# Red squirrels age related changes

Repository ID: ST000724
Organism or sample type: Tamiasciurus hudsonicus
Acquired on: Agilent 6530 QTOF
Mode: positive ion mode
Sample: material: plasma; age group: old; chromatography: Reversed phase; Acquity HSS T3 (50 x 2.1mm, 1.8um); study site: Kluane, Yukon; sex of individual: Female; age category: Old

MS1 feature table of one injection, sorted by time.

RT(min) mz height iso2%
4.89 210.044 3.2e3 -
4.90 132.102 2.7e3 -
4.91 162.056 3.2e3 -
4.91 226.016 2.8e3 -
4.93 381.106 5.6e3 -
4.93 456.155 3.4e3 -
4.93 247.059 3.3e3 -
4.94 155.013 5.0e3 -
4.95 256.175 1.2e4 -
4.95 139.052 1.1e4 -
4.95 266.139 8.8e3 -
4.95 277.104 3.1e3 -
4.95 407.159 2.7e3 -
4.96 130.159 4.4e3 -
4.96 323.102 4.3e3 -
4.99 366.128 4.2e3 11
4.99 225.110 2.7e3 -
5.00 366.125 4.8e3 10
5.00 213.075 3.4e3 -
5.03 143.107 3.4e3 -
5.04 183.099 1.1e4 -
5.12 126.977 3.8e3 -
5.15 277.133 5.7e3 -
5.15 275.139 5.2e3 -
5.17 295.129 6.5e3 -
5.19 197.079 4.2e3 -
5.22 199.155 2.6e3 -
5.25 158.999 2.6e3 -
5.26 259.088 5.8e3 -
5.27 259.086 5.7e3 -
5.29 305.136 4.6e3 -
5.31 116.029 3.0e3 -
5.32 84.960 1.0e4 -
5.32 167.014 2.9e3 -
5.46 93.055 1.0e4 -
5.46 274.083 3.6e3 -
5.48 206.058 4.1e3 -
5.48 273.078 2.7e3 -
5.50 225.118 5.2e3 -
5.54 190.153 4.0e3 -
5.54 126.987 2.9e3 -
5.65 159.008 2.6e3 -
5.65 158.005 4.5e3 -
5.66 115.080 3.8e3 -
5.67 155.073 6.5e3 -
5.67 61.012 2.6e3 -
5.75 323.077 3.0e3 -
5.77 76.042 7.8e3 -
5.77 195.092 4.0e3 -
5.83 252.089 3.1e3 -
5.85 134.042 2.6e3 -
5.87 118.087 4.2e3 -
5.88 183.066 6.0e3 -
5.90 167.014 2.9e3 -
5.91 185.115 3.1e3 -
5.94 190.109 2.8e3 -
6.00 195.092 3.7e3 -
6.06 257.101 3.2e3 -
6.12 367.129 6.3e3 -
6.12 321.131 4.3e3 -
6.13 357.100 3.9e3 -
6.15 183.079 2.7e3 -
6.19 349.127 3.7e3 -
6.19 159.000 2.8e3 -
6.21 253.119 6.1e3 -
6.24 211.096 2.7e3 -
6.25 318.113 3.5e3 -
6.26 318.111 4.1e3 -
6.27 319.165 3.4e3 -
6.39 260.186 5.9e3 -
6.43 352.176 2.7e3 -
6.44 108.521 2.7e3 -
6.45 203.140 8.1e3 -
6.46 233.093 1.5e4 -
6.46 255.076 6.5e3 -
6.50 160.134 1.7e4 -
6.50 114.128 4.3e3 -
6.51 385.127 6.7e3 -
6.51 380.172 3.8e3 -
6.51 317.139 2.8e3 -
6.51 327.127 2.7e3 -
6.52 171.100 3.0e3 -
6.55 209.082 4.2e3 -
6.58 388.221 3.2e3 -
6.61 233.093 1.0e4 -
6.61 273.085 9.5e3 -
6.61 158.043 4.3e3 -
6.66 235.118 1.1e4 4
6.66 202.144 7.6e3 -
6.66 107.049 6.7e3 -
6.67 149.060 2.9e3 -
6.68 189.054 3.7e3 -
6.74 274.177 3.0e3 -
6.74 283.134 2.9e3 -
6.75 369.132 7.5e3 -
6.75 329.139 5.8e3 -
6.75 364.176 4.4e3 -
6.75 311.128 2.6e3 -
6.80 139.111 1.1e4 -
6.81 216.160 3.9e3 -
